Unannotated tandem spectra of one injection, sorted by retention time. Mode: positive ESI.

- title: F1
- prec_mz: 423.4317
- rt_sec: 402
139.033 <56>,
140.142 <185>,
145.027 <49>,
148.078 <86>,
156.945 <51>,
175.084 <57>,
184.056 <89>,
194.080 <87>,
213.032 <93>,
226.950 <55>,
230.059 <222>,
231.060 <81>,
232.050 <64>,
232.131 <66>,
240.924 <61>,
281.115 <51>,
337.219 <54>,
372.193 <55>,
386.273 <108>,
390.220 <196>,
391.218 <99>,
392.222 <62>,
406.229 <50>,
409.328 <64>,
420.281 <81>,
421.269 <76>,
421.321 <53>,
423.431 <999>

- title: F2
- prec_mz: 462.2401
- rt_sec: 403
146.068 <77>,
161.126 <24>,
166.088 <26>,
193.080 <25>,
197.139 <24>,
218.028 <24>,
220.064 <24>,
256.956 <28>,
263.105 <27>,
270.148 <32>,
272.078 <25>,
291.266 <23>,
299.124 <28>,
299.213 <23>,
324.895 <23>,
325.039 <23>,
334.177 <25>,
337.120 <24>,
337.155 <40>,
379.664 <27>,
386.441 <31>,
400.803 <28>,
409.001 <23>,
417.855 <37>,
420.023 <25>,
460.205 <77>,
460.256 <222>,
462.238 <999>

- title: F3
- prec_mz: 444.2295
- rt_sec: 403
184.053 <49>,
187.039 <96>,
189.126 <58>,
189.164 <61>,
204.070 <49>,
227.099 <49>,
236.205 <48>,
260.089 <54>,
281.198 <60>,
300.219 <52>,
314.183 <49>,
334.104 <48>,
357.176 <49>,
376.092 <47>,
381.306 <52>,
383.220 <57>,
391.009 <67>,
408.248 <48>,
410.225 <135>,
424.332 <49>,
429.288 <50>,
441.273 <119>,
441.770 <49>,
442.245 <54>,
442.284 <75>,
442.363 <59>,
442.493 <57>,
444.225 <999>

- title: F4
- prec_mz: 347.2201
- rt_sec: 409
97.931 <103>,
121.021 <103>,
129.073 <85>,
133.081 <85>,
134.973 <103>,
180.113 <184>,
181.124 <93>,
209.111 <155>,
211.064 <83>,
219.133 <143>,
220.139 <87>,
221.113 <999>,
222.116 <111>,
228.069 <89>,
260.174 <615>,
261.174 <222>,
265.859 <85>,
271.310 <87>,
273.100 <83>,
273.218 <87>,
287.200 <85>,
301.178 <295>,
307.219 <83>,
316.282 <121>,
327.346 <115>,
331.218 <97>,
345.155 <182>,
345.201 <264>

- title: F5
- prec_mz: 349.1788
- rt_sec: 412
95.094 <59>,
107.084 <45>,
134.068 <51>,
145.106 <46>,
149.132 <58>,
191.181 <57>,
191.889 <52>,
204.133 <75>,
207.092 <46>,
209.862 <62>,
220.148 <74>,
220.932 <46>,
252.198 <48>,
259.158 <46>,
261.145 <192>,
262.143 <47>,
274.179 <47>,
277.216 <53>,
293.890 <49>,
295.927 <48>,
301.174 <62>,
302.884 <50>,
306.107 <54>,
315.285 <48>,
316.221 <53>,
333.277 <84>,
347.214 <89>,
349.175 <999>

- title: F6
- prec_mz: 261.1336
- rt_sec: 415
111.115 <524>,
137.134 <450>,
138.970 <621>,
175.136 <475>,
180.942 <597>,
183.082 <487>,
185.091 <450>,
199.054 <511>,
199.926 <500>,
200.926 <597>,
223.106 <743>,
246.185 <426>,
255.121 <670>,
258.278 <548>,
259.075 <852>,
259.115 <926>,
259.284 <999>

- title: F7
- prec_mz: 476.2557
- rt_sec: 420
108.042 <66>,
117.071 <77>,
133.060 <82>,
143.044 <75>,
147.076 <84>,
148.077 <78>,
163.067 <71>,
178.985 <87>,
197.815 <73>,
199.043 <68>,
206.074 <78>,
216.175 <70>,
218.060 <62>,
225.883 <87>,
278.207 <112>,
301.168 <82>,
337.189 <62>,
354.240 <91>,
387.157 <84>,
390.242 <82>,
402.785 <68>,
419.056 <86>,
442.267 <77>,
442.333 <70>,
443.108 <77>,
445.189 <75>,
473.194 <73>,
476.250 <999>

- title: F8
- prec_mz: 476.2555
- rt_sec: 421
133.994 <35>,
135.003 <54>,
135.079 <46>,
162.095 <38>,
163.074 <66>,
199.053 <41>,
199.974 <35>,
218.143 <36>,
242.034 <32>,
264.126 <53>,
269.958 <32>,
278.214 <37>,
282.116 <38>,
337.174 <43>,
354.229 <35>,
356.259 <35>,
364.841 <34>,
371.218 <35>,
386.253 <37>,
408.247 <33>,
409.252 <42>,
410.268 <38>,
411.270 <37>,
459.970 <34>,
474.243 <35>,
474.339 <35>,
476.252 <999>

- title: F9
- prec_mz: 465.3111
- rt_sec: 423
147.079 <43>,
175.005 <44>,
188.104 <49>,
259.938 <43>,
278.949 <47>,
347.189 <45>,
349.038 <41>,
353.219 <45>,
382.344 <45>,
383.174 <39>,
388.130 <49>,
391.104 <40>,
399.815 <53>,
409.347 <49>,
412.353 <44>,
418.252 <53>,
433.749 <41>,
434.230 <47>,
441.769 <42>,
447.224 <57>,
449.800 <50>,
452.302 <42>,
462.252 <75>,
463.185 <61>,
463.293 <129>,
463.713 <44>,
463.772 <92>,
465.309 <999>

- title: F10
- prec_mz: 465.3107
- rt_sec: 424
147.122 <43>,
160.992 <36>,
226.961 <42>,
238.212 <36>,
243.279 <35>,
283.163 <34>,
286.812 <49>,
300.864 <46>,
310.275 <34>,
327.928 <34>,
330.874 <34>,
336.308 <47>,
345.325 <44>,
346.254 <38>,
347.129 <45>,
374.707 <51>,
400.941 <35>,
406.865 <38>,
419.253 <43>,
422.845 <35>,
429.262 <34>,
441.890 <53>,
446.420 <37>,
450.821 <44>,
462.252 <151>,
463.265 <166>,
463.772 <55>,
465.309 <999>

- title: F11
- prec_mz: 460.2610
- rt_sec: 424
133.083 <67>,
139.080 <61>,
144.931 <53>,
188.912 <63>,
207.132 <49>,
231.078 <70>,
243.115 <52>,
248.887 <56>,
309.284 <50>,
322.882 <52>,
328.052 <50>,
329.243 <61>,
383.208 <60>,
390.182 <57>,
397.168 <49>,
412.295 <67>,
451.223 <59>,
452.788 <52>,
457.292 <91>,
460.256 <999>

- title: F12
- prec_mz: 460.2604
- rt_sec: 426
127.144 <16>,
179.101 <16>,
180.112 <18>,
183.030 <16>,
213.060 <18>,
221.154 <16>,
248.265 <19>,
257.951 <19>,
265.171 <16>,
265.959 <19>,
266.118 <19>,
279.837 <17>,
282.139 <15>,
282.828 <15>,
291.231 <15>,
295.085 <15>,
369.837 <20>,
377.122 <18>,
407.202 <15>,
410.296 <15>,
413.285 <17>,
417.919 <17>,
428.224 <16>,
428.404 <20>,
438.882 <18>,
440.280 <18>,
457.286 <35>,
460.255 <999>

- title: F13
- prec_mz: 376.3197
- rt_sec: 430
138.145 <38>,
174.940 <40>,
209.034 <37>,
227.056 <43>,
234.139 <50>,
242.171 <36>,
257.189 <36>,
271.937 <46>,
282.281 <45>,
300.330 <50>,
301.142 <35>,
305.203 <39>,
315.264 <40>,
315.851 <37>,
316.215 <35>,
337.219 <50>,
368.096 <57>,
374.196 <39>,
374.370 <35>,
376.317 <999>

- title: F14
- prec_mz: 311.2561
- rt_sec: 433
107.963 <63>,
114.097 <67>,
143.030 <81>,
185.115 <60>,
214.921 <67>,
218.796 <98>,
223.094 <57>,
225.129 <95>,
230.951 <57>,
242.105 <70>,
245.118 <57>,
247.086 <71>,
267.914 <52>,
268.103 <59>,
273.257 <65>,
288.128 <76>,
290.169 <82>,
291.195 <76>,
293.184 <57>,
309.130 <116>,
309.186 <79>,
309.237 <185>,
311.252 <999>

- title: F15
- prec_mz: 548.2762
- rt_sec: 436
133.083 <73>,
139.113 <95>,
165.112 <69>,
173.083 <81>,
221.140 <100>,
226.940 <76>,
226.961 <71>,
248.160 <71>,
293.252 <69>,
326.137 <93>,
327.833 <106>,
329.796 <69>,
335.258 <69>,
346.880 <73>,
357.070 <73>,
397.244 <74>,
406.713 <76>,
424.907 <74>,
460.243 <69>,
468.801 <69>,
497.719 <85>,
508.357 <71>,
515.278 <71>,
519.048 <90>,
538.300 <95>,
545.235 <76>,
546.360 <71>,
548.272 <999>

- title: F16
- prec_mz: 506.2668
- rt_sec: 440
138.054 <26>,
159.044 <25>,
159.986 <25>,
164.100 <24>,
171.172 <25>,
184.053 <24>,
207.170 <27>,
214.913 <30>,
223.128 <26>,
225.094 <29>,
226.946 <44>,
238.099 <26>,
267.121 <31>,
277.174 <24>,
287.140 <25>,
292.320 <32>,
321.172 <24>,
373.284 <30>,
388.138 <25>,
404.161 <30>,
422.179 <24>,
426.299 <24>,
428.319 <24>,
448.294 <27>,
478.274 <30>,
489.262 <25>,
504.334 <35>,
506.264 <999>

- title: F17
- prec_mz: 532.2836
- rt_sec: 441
103.041 <56>,
159.117 <54>,
162.017 <61>,
170.043 <67>,
185.094 <61>,
191.141 <66>,
226.946 <63>,
309.151 <65>,
325.215 <69>,
350.169 <63>,
356.913 <54>,
371.947 <56>,
382.259 <65>,
395.220 <52>,
430.906 <51>,
439.263 <54>,
440.862 <51>,
447.115 <61>,
461.800 <55>,
465.399 <55>,
473.260 <55>,
500.410 <54>,
507.949 <52>,
514.280 <69>,
529.324 <98>,
530.195 <59>,
530.317 <89>,
532.280 <999>

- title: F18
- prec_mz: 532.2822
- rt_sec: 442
105.981 <11>,
131.036 <13>,
153.089 <10>,
158.968 <10>,
204.053 <12>,
221.075 <10>,
225.112 <10>,
226.949 <12>,
263.212 <12>,
306.707 <12>,
312.112 <12>,
316.300 <12>,
335.897 <10>,
346.073 <12>,
384.835 <10>,
386.272 <11>,
393.943 <11>,
398.894 <13>,
461.005 <10>,
463.876 <12>,
472.260 <16>,
502.344 <12>,
528.578 <14>,
529.160 <11>,
529.316 <15>,
529.368 <20>,
529.814 <12>,
532.280 <999>

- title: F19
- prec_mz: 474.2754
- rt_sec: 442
185.140 <30>,
206.083 <29>,
236.196 <31>,
323.666 <29>,
352.299 <36>,
360.872 <25>,
383.739 <41>,
395.078 <31>,
414.275 <27>,
419.330 <26>,
422.703 <26>,
439.351 <25>,
449.745 <46>,
459.310 <31>,
466.865 <29>,
467.781 <44>,
472.255 <65>,
474.272 <999>

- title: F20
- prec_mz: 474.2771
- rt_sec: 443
122.099 <6>,
471.298 <5>,
474.275 <999>

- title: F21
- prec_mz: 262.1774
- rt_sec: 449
72.901 <43>,
127.111 <52>,
128.951 <50>,
129.032 <52>,
134.862 <54>,
135.114 <52>,
162.978 <60>,
173.093 <43>,
184.034 <49>,
185.918 <54>,
204.081 <43>,
219.093 <48>,
219.957 <56>,
223.094 <47>,
245.127 <58>,
247.110 <49>,
252.176 <50>,
253.119 <44>,
260.124 <43>,
262.176 <999>

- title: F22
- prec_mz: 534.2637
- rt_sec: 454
111.041 <46>,
192.100 <34>,
193.046 <44>,
194.990 <46>,
228.093 <35>,
249.176 <34>,
265.961 <72>,
291.187 <35>,
331.261 <36>,
383.216 <38>,
393.172 <37>,
401.093 <34>,
449.793 <66>,
453.729 <37>,
455.324 <36>,
463.224 <36>,
472.258 <41>,
476.759 <35>,
488.183 <36>,
490.803 <42>,
498.812 <37>,
502.237 <38>,
505.292 <37>,
527.260 <34>,
531.310 <43>,
531.354 <34>,
532.280 <494>,
534.259 <999>

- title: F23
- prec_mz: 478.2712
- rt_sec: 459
109.064 <53>,
197.043 <59>,
253.898 <54>,
274.838 <68>,
282.905 <72>,
288.919 <54>,
305.010 <65>,
327.915 <66>,
362.805 <71>,
362.877 <62>,
371.094 <74>,
409.150 <78>,
410.151 <66>,
416.654 <86>,
448.191 <59>,
461.353 <57>,
474.280 <54>,
474.315 <62>,
475.273 <341>,
475.768 <69>,
476.269 <999>,
478.271 <68>

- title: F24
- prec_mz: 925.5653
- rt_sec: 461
133.099 <12>,
184.071 <16>,
197.122 <21>,
235.089 <12>,
260.079 <14>,
278.896 <13>,
338.224 <14>,
356.908 <13>,
422.784 <14>,
428.722 <17>,
441.743 <13>,
443.272 <20>,
448.255 <15>,
468.529 <13>,
474.108 <16>,
474.211 <15>,
474.272 <999>,
474.384 <19>,
475.165 <16>,
475.275 <330>,
476.269 <280>,
477.276 <95>,
478.268 <20>,
543.247 <16>,
668.187 <16>,
789.984 <24>,
922.003 <68>,
923.011 <27>

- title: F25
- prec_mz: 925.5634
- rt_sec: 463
226.948 <43>,
228.186 <40>,
247.104 <47>,
266.967 <44>,
403.152 <49>,
419.239 <53>,
421.262 <41>,
423.217 <45>,
425.246 <39>,
453.949 <44>,
474.272 <999>,
475.275 <246>,
476.270 <295>,
477.265 <38>,
478.276 <48>,
485.881 <43>,
490.220 <45>,
548.818 <50>,
560.858 <46>,
662.524 <47>,
744.114 <54>,
765.373 <52>,
790.008 <31>,
836.659 <54>,
922.004 <155>,
923.018 <86>,
923.476 <40>

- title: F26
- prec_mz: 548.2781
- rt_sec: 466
460.252 <5>,
548.275 <999>

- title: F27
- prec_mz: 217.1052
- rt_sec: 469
104.011 <121>,
119.085 <134>,
130.997 <73>,
136.927 <77>,
141.940 <94>,
145.922 <77>,
148.017 <86>,
160.980 <88>,
164.154 <109>,
176.967 <94>,
177.152 <121>,
185.116 <90>,
186.108 <104>,
189.148 <98>,
194.118 <67>,
215.088 <165>,
215.116 <138>,
215.140 <84>,
215.190 <92>,
217.103 <999>

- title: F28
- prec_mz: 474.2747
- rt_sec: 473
138.098 <74>,
144.077 <94>,
162.047 <57>,
167.064 <61>,
194.934 <82>,
200.953 <85>,
226.944 <106>,
269.958 <61>,
271.156 <57>,
292.902 <89>,
320.056 <67>,
339.043 <76>,
370.838 <55>,
372.876 <55>,
406.461 <60>,
431.112 <58>,
433.251 <60>,
435.280 <71>,
436.335 <57>,
441.246 <80>,
459.279 <58>,
460.372 <57>,
465.219 <80>,
470.782 <73>,
471.214 <106>,
471.255 <76>,
472.265 <64>,
474.275 <999>

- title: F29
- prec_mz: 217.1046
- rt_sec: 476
109.097 <50>,
123.115 <74>,
129.970 <47>,
133.072 <50>,
159.009 <52>,
170.106 <49>,
177.136 <70>,
184.210 <47>,
215.091 <41>,
215.123 <71>,
215.167 <50>,
217.104 <999>

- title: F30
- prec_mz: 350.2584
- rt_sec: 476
90.975 <338>,
131.000 <239>,
142.120 <216>,
149.006 <222>,
221.226 <222>,
222.195 <200>,
231.139 <294>,
239.236 <272>,
249.142 <155>,
257.248 <200>,
267.192 <233>,
295.188 <278>,
313.204 <228>,
313.270 <999>,
314.225 <211>,
314.283 <167>,
315.281 <289>,
329.905 <216>,
331.222 <266>,
331.281 <389>,
334.355 <239>,
335.295 <327>,
347.215 <200>,
350.256 <738>

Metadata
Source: Cyanobacteria
Instrument: maXis
Preparation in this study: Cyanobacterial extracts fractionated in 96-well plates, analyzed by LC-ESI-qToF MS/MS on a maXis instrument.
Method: LC-ESI-qToF MS/MS, maXis
Title: Cyanobacteria
